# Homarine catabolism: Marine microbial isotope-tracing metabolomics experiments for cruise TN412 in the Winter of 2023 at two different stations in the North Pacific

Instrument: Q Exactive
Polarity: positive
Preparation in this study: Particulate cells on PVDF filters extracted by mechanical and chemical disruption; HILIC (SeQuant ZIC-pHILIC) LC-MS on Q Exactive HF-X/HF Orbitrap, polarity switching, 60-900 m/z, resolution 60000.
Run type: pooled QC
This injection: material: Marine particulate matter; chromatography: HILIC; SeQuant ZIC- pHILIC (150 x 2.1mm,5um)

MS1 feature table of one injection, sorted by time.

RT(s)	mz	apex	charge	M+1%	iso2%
707	209.978	3.5e4	-	-	-
707	198.124	3.3e4	-	-	-
707	138.055	2.9e4	-	-	-
707	140.082	2.5e4	-	-	-
707	123.081	2.4e4	-	-	-
708	354.099	4.3e4	-	-	-
708	187.058	3.2e4	-	-	-
708	231.970	3.0e4	-	-	-
709	214.003	4.5e4	-	-	-
709	176.007	2.4e4	-	-	-
710	303.119	2.2e5	1	13	-
710	276.075	5.7e4	-	-	-
710	147.076	5.5e4	-	-	-
711	118.123	3.3e4	-	-	-
711	112.421	2.7e4	-	-	-
711	363.140	2.7e4	-	-	-
712	60.058	5.5e4	-	-	-
714	124.041	4.2e4	-	-	-
714	235.034	2.6e4	-	-	-
714	131.082	2.4e4	-	-	-
714	192.069	2.8e4	-	-	-
714	277.067	2.8e4	-	-	-
714	351.938	2.3e4	-	-	-
715	120.066	8.5e4	-	-	-
715	140.047	6.1e4	-	-	-
715	107.967	2.9e4	-	-	-
717	105.045	2.8e4	-	-	-
717	123.067	2.3e4	-	-	-
718	304.100	3.9e4	-	-	-
719	603.112	5.6e4	-	-	-
719	85.042	3.5e4	-	-	-
719	347.026	2.6e4	-	-	-
720	204.123	8.7e4	-	-	-
720	371.009	5.4e4	-	-	-
720	161.092	3.0e4	-	-	-
721	101.071	7.7e4	-	-	-
721	151.048	5.1e4	-	-	-
721	524.139	3.7e4	-	-	-
721	284.197	2.3e4	-	-	-
722	146.093	1.5e5	-	-	-
722	250.051	1.1e5	-	-	-
722	136.064	1.0e5	-	-	-
722	300.099	9.1e4	-	-	-
722	269.087	7.0e4	-	-	-
722	581.131	6.4e4	-	-	-
722	419.015	5.4e4	-	-	-
722	295.144	5.4e4	-	-	-
722	559.148	4.6e4	-	-	-
722	152.087	4.6e4	-	-	-
722	102.055	4.3e4	-	-	-
722	369.008	3.6e4	-	-	-
722	329.025	3.2e4	-	-	-
722	322.081	3.2e4	-	-	-
722	331.048	3.2e4	-	-	-
722	180.087	3.0e4	-	-	-
722	481.016	2.9e4	-	-	-
722	152.032	2.9e4	-	-	-
722	383.400	2.5e4	-	-	-
722	563.031	2.4e4	-	-	-
723	152.093	1.7e5	-	-	-
723	132.102	1.3e5	-	-	-
723	307.043	8.5e4	-	-	-
723	85.029	8.0e4	-	-	-
723	502.157	6.1e4	-	-	-
723	85.042	5.0e4	-	-	-
723	151.090	4.5e4	-	-	-
723	88.058	4.1e4	-	-	-
723	175.072	2.9e4	-	-	-
724	153.090	2.0e5	-	-	-
724	335.033	1.6e5	1	15	-
724	131.047	1.6e5	-	-	-
724	135.067	1.5e5	-	-	-
724	171.077	7.0e4	-	-	-
724	89.055	6.4e4	-	-	-
724	97.029	5.5e4	-	-	-
724	314.145	5.3e4	-	-	-
724	145.050	5.1e4	-	-	-
724	151.084	3.6e4	-	-	-
724	170.056	3.5e4	-	-	-
724	185.032	3.4e4	-	-	-
724	163.060	3.1e4	-	-	-
724	135.061	2.8e4	-	-	-
725	96.089	1.8e5	-	-	-
725	191.040	1.5e5	-	-	-
725	100.113	1.4e5	-	-	-
725	213.022	4.1e4	-	-	-
725	134.063	3.9e4	-	-	-
725	348.060	3.3e4	-	-	-
725	126.092	3.3e4	-	-	-
725	134.057	2.9e4	-	-	-
725	299.095	2.5e4	-	-	-
726	101.071	7.1e4	-	-	-
727	154.087	3.4e4	-	-	-
727	266.124	3.3e4	-	-	-
728	216.123	6.3e4	-	-	-
729	87.056	3.1e4	-	-	-
729	232.980	3.3e4	-	-	-
730	155.043	1.5e5	-	-	-
731	177.025	7.9e4	-	-	-
731	576.193	7.9e4	-	-	-
